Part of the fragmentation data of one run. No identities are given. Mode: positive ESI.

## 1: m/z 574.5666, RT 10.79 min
133.086:11,144.079:5,166.091:11,177.111:9,267.281:15,282.285:6,293.293:10,295.309:13,321.326:12,574.566:100

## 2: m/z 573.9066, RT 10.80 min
133.086:80,144.076:52,166.088:64,177.113:67,188.102:36,210.117:38,267.280:100,293.299:56,295.312:77,321.322:80

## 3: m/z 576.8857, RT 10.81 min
133.084:7,144.077:8,177.114:7,254.249:6,267.280:11,293.295:8,321.328:11,441.350:7,574.566:64,576.887:100

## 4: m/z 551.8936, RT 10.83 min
133.087:100,144.078:89,166.089:56,177.114:68,188.099:61,267.279:53,295.309:60,333.185:49,548.549:67,549.553:89

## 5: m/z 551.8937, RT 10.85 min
133.085:43,144.076:56,177.110:44,254.250:37,267.281:37,295.306:43,296.315:36,525.283:38,548.553:45,549.553:100

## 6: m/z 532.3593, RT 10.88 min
133.088:11,166.090:6,177.112:11,395.225:4,481.269:6,525.292:6,532.357:100

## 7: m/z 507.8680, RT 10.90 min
133.085:50,144.078:59,166.088:44,177.114:100,333.193:64,377.212:36,421.250:45,481.263:40

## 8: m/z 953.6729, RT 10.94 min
177.115:3,953.674:100

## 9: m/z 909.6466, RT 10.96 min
909.647:100

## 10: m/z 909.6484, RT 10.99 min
177.114:2,909.647:100

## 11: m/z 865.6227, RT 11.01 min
865.621:100

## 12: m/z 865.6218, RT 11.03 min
865.621:100

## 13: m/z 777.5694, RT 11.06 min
133.086:1,184.070:1,777.569:100

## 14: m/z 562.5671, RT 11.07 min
281.295:51,282.281:25,283.286:6,295.310:10,296.302:5,309.329:7,562.568:100

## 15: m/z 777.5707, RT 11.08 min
775.542:1,777.570:100

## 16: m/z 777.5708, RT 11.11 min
184.075:2,775.551:2,777.569:100

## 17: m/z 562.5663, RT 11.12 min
253.267:11,281.295:70,282.281:41,283.285:10,295.310:8,309.325:6,310.314:5,562.566:100

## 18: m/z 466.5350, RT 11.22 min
464.203:3,466.534:100

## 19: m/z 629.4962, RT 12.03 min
627.471:4,629.496:100

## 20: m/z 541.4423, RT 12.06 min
538.592:15,539.590:13,541.444:100

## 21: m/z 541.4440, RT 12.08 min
314.339:5,538.590:13,539.428:8,539.594:14,541.444:100

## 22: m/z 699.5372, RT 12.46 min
698.479:7,699.538:100

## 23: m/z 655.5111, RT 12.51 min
227.199:3,283.262:4,309.280:6,655.512:100

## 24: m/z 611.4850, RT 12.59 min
283.262:3,611.485:100

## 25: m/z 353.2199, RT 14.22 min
124.087:13,148.088:51,149.089:7,189.113:6,230.142:100,231.146:6,270.062:6,271.165:5,296.298:6

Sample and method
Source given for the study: Homo sapiens
Mass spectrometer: maXis
Sample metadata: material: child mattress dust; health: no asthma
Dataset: Mattress Dust
Tags: asthma
